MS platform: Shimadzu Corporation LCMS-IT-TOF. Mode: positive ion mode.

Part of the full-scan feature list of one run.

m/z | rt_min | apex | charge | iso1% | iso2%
541.942 | 10.77 | 4.8e5 | - | - | -
244.154 | 10.84 | 3.7e5 | - | - | -
374.252 | 10.94 | 5.5e6 | - | - | -
417.151 | 10.94 | 7.8e5 | 1 | 19 | -
475.245 | 10.97 | 2.4e6 | 1 | 26 | -
298.201 | 10.97 | 1.1e6 | 1 | 22 | -
253.153 | 11.00 | 4.1e5 | - | - | -
351.012 | 11.07 | 7.2e5 | 1 | 19 | -
415.191 | 11.09 | 9.7e5 | - | - | -
451.190 | 11.09 | 4.4e5 | 1 | 14 | -
271.059 | 11.10 | 6.1e5 | - | - | -
255.067 | 11.14 | 1.6e7 | 1 | 15 | -
277.048 | 11.14 | 6.6e6 | 1 | 15 | -
531.103 | 11.14 | 3.0e6 | 1 | 33 | 6
293.021 | 11.14 | 5.1e5 | - | - | -
257.079 | 11.15 | 1.1e6 | - | - | -
327.210 | 11.20 | 8.8e5 | - | - | -
395.235 | 11.25 | 5.3e5 | 1 | 26 | -
850.486 | 11.27 | 9.9e5 | - | - | -
566.992 | 11.27 | 7.5e5 | - | - | -
850.993 | 11.27 | 4.9e5 | - | - | -
413.248 | 11.27 | 4.4e5 | - | - | -
398.250 | 11.32 | 1.1e6 | - | - | -
401.283 | 11.32 | 5.4e5 | 1 | 26 | -
406.204 | 11.34 | 7.1e5 | - | - | -
415.192 | 11.35 | 1.2e6 | - | - | -
322.164 | 11.40 | 1.9e6 | 1 | 21 | -
397.252 | 11.45 | 8.5e5 | - | - | -
313.160 | 11.47 | 5.2e5 | - | - | -
460.216 | 11.50 | 6.7e5 | - | - | -
285.076 | 11.52 | 4.4e6 | 1 | 14 | -
307.056 | 11.52 | 2.1e6 | 1 | 15 | -
399.267 | 11.54 | 1.8e6 | 1 | 25 | -
414.207 | 11.69 | 1.5e6 | 1 | 21 | -
397.253 | 11.70 | 7.3e5 | - | - | -
407.127 | 11.72 | 5.0e5 | - | - | -
334.128 | 11.75 | 1.5e6 | - | - | -
425.212 | 11.79 | 7.7e5 | 1 | 22 | 11
399.266 | 11.85 | 6.5e5 | 1 | 20 | -
310.160 | 11.87 | 4.0e5 | - | - | -
395.234 | 11.89 | 4.3e5 | 1 | 24 | -
292.158 | 12.09 | 4.1e5 | - | - | -
463.121 | 12.10 | 5.0e5 | 1 | 13 | -
306.136 | 12.15 | 4.6e5 | - | - | -
395.231 | 12.20 | 5.4e5 | - | - | -
439.190 | 12.32 | 1.5e6 | 1 | 15 | -
237.149 | 12.32 | 7.3e5 | - | - | -
851.337 | 12.32 | 4.6e5 | - | - | -
181.086 | 12.32 | 4.1e5 | - | - | -
273.077 | 12.37 | 3.0e6 | 1 | 18 | -
891.230 | 12.45 | 5.5e5 | - | - | -
984.926 | 12.59 | 5.4e5 | - | - | -
248.169 | 12.65 | 1.5e6 | - | - | -
231.140 | 12.65 | 5.2e5 | - | - | -
271.062 | 12.87 | 1.6e7 | 1 | 16 | 3
307.200 | 12.90 | 3.9e6 | 1 | 25 | -
329.181 | 12.90 | 4.3e5 | - | - | -
318.134 | 12.99 | 7.0e5 | - | - | -
340.115 | 12.99 | 6.6e5 | - | - | -
373.272 | 13.15 | 6.3e6 | - | - | -
594.334 | 13.15 | 1.3e6 | - | - | -
391.282 | 13.15 | 8.4e5 | 1 | 22 | -
331.078 | 13.20 | 2.6e6 | - | - | -
257.158 | 13.57 | 7.3e5 | - | - | -
354.132 | 13.60 | 6.1e5 | - | - | -
332.145 | 13.60 | 5.3e5 | - | - | -
425.212 | 13.65 | 4.1e5 | - | - | -
257.159 | 13.69 | 7.6e5 | - | - | -
397.182 | 13.70 | 1.1e6 | - | - | -
425.212 | 13.74 | 9.3e5 | - | - | -
379.292 | 13.80 | 2.9e6 | 1 | 30 | -
357.273 | 13.80 | 5.6e5 | - | - | -
303.170 | 13.97 | 8.2e5 | - | - | -
441.185 | 13.99 | 8.1e5 | - | - | -
834.784 | 14.20 | 1.0e6 | 3 | 118 | -
937.823 | 14.22 | 1.1e6 | - | - | -
250.179 | 14.27 | 5.3e5 | 1 | 9 | -
555.311 | 14.29 | 8.1e5 | - | - | -
271.191 | 14.47 | 4.6e6 | 1 | 14 | -
249.206 | 14.47 | 1.5e6 | - | - | -
346.166 | 14.54 | 1.6e6 | - | - | -
287.091 | 14.59 | 4.2e5 | - | - | -
309.128 | 14.72 | 1.1e6 | - | - | -
353.153 | 14.72 | 6.1e5 | - | - | -
415.699 | 14.90 | 4.8e5 | - | - | -
311.183 | 15.12 | 3.7e5 | - | - | -
327.005 | 15.15 | 3.7e6 | - | - | -
329.004 | 15.15 | 3.2e6 | - | - | -
331.000 | 15.15 | 1.3e6 | - | - | -
348.985 | 15.15 | 6.8e5 | - | - | -
250.999 | 15.15 | 4.5e5 | - | - | -
350.982 | 15.17 | 5.6e5 | - | - | -
329.225 | 15.30 | 6.1e5 | 1 | 11 | -
304.299 | 15.60 | 1.7e6 | - | - | -
526.290 | 15.89 | 6.9e5 | - | - | -
359.239 | 16.02 | 5.6e6 | 1 | 19 | -
354.283 | 16.02 | 5.3e6 | - | - | -
332.328 | 16.25 | 4.2e5 | - | - | -
496.337 | 16.35 | 4.3e6 | 1 | 27 | -
482.360 | 16.60 | 3.0e6 | 1 | 27 | -
464.310 | 16.82 | 5.9e5 | - | - | -
508.374 | 16.84 | 6.6e5 | - | - | -
279.158 | 17.09 | 5.0e5 | - | - | -
524.371 | 17.29 | 3.7e6 | 1 | 32 | -
546.351 | 17.29 | 5.8e5 | - | - | -
556.442 | 17.57 | 6.5e5 | 1 | 28 | -
512.412 | 17.60 | 8.3e5 | 1 | 23 | -
429.314 | 17.62 | 7.1e5 | 1 | 12 | -
468.386 | 17.62 | 6.9e5 | 1 | 22 | -
473.341 | 17.62 | 5.1e5 | - | - | -
424.361 | 17.62 | 3.9e5 | 1 | 34 | -
385.287 | 17.64 | 4.1e5 | - | - | -
374.299 | 17.94 | 1.1e6 | - | - | -
658.510 | 18.00 | 3.9e5 | 1 | 29 | -
570.458 | 18.02 | 9.7e5 | - | - | -
614.483 | 18.04 | 6.9e5 | - | - | -
575.413 | 18.05 | 4.2e5 | 1 | 20 | -
571.459 | 18.07 | 3.9e5 | - | - | -
526.429 | 18.09 | 1.6e6 | 1 | 28 | 3
531.385 | 18.09 | 5.3e5 | 1 | 38 | -
482.403 | 18.10 | 1.6e6 | 1 | 31 | 3
487.357 | 18.10 | 9.6e5 | 1 | 26 | -
443.331 | 18.12 | 1.6e6 | 1 | 20 | -
438.375 | 18.12 | 1.2e6 | 1 | 20 | -
399.304 | 18.12 | 8.6e5 | 1 | 32 | -
394.348 | 18.14 | 7.9e5 | 1 | 24 | -
355.279 | 18.14 | 5.6e5 | 1 | 29 | -
792.589 | 18.24 | 1.5e6 | - | - | -
793.592 | 18.30 | 7.7e5 | 1 | 38 | 12
748.527 | 18.30 | 5.1e5 | - | - | -
814.571 | 18.34 | 6.7e5 | 1 | 49 | -
774.542 | 18.42 | 3.7e5 | - | - | -
501.372 | 18.49 | 5.1e5 | - | - | -
408.365 | 18.50 | 5.5e5 | - | - | -
452.389 | 18.52 | 6.3e5 | 1 | 34 | -
584.472 | 18.52 | 5.5e5 | 1 | 40 | -
540.444 | 18.54 | 8.9e5 | - | - | -
496.418 | 18.55 | 1.1e6 | 1 | 26 | 4
457.348 | 18.57 | 1.0e6 | 1 | 30 | -
413.318 | 18.59 | 9.0e5 | 1 | 16 | -
369.294 | 18.59 | 5.2e5 | 1 | 29 | -
408.307 | 18.60 | 7.7e5 | - | - | -
633.151 | 19.34 | 3.7e5 | - | - | -
413.266 | 19.59 | 1.8e6 | - | - | -
338.340 | 19.90 | 6.6e6 | 1 | 27 | 1
792.591 | 20.39 | 4.3e5 | - | - | -
553.390 | 21.32 | 4.6e5 | - | - | -
792.589 | 22.20 | 3.8e5 | - | - | -
814.572 | 24.60 | 3.9e6 | 1 | 51 | -
304.298 | 24.60 | 5.2e5 | - | - | -
792.590 | 24.62 | 2.9e6 | 1 | 50 | -
526.290 | 24.62 | 1.2e6 | - | - | -
424.753 | 24.65 | 3.9e5 | - | - | -
160.965 | 24.89 | 4.4e5 | - | - | -
328.911 | 24.92 | 1.9e6 | 1 | 20 | 7
287.890 | 24.92 | 1.4e6 | 1 | 9 | 6
182.984 | 24.92 | 6.8e5 | 1 | 5 | 13
201.990 | 24.92 | 5.5e5 | 1 | 8 | -
141.959 | 24.92 | 3.9e5 | - | - | -
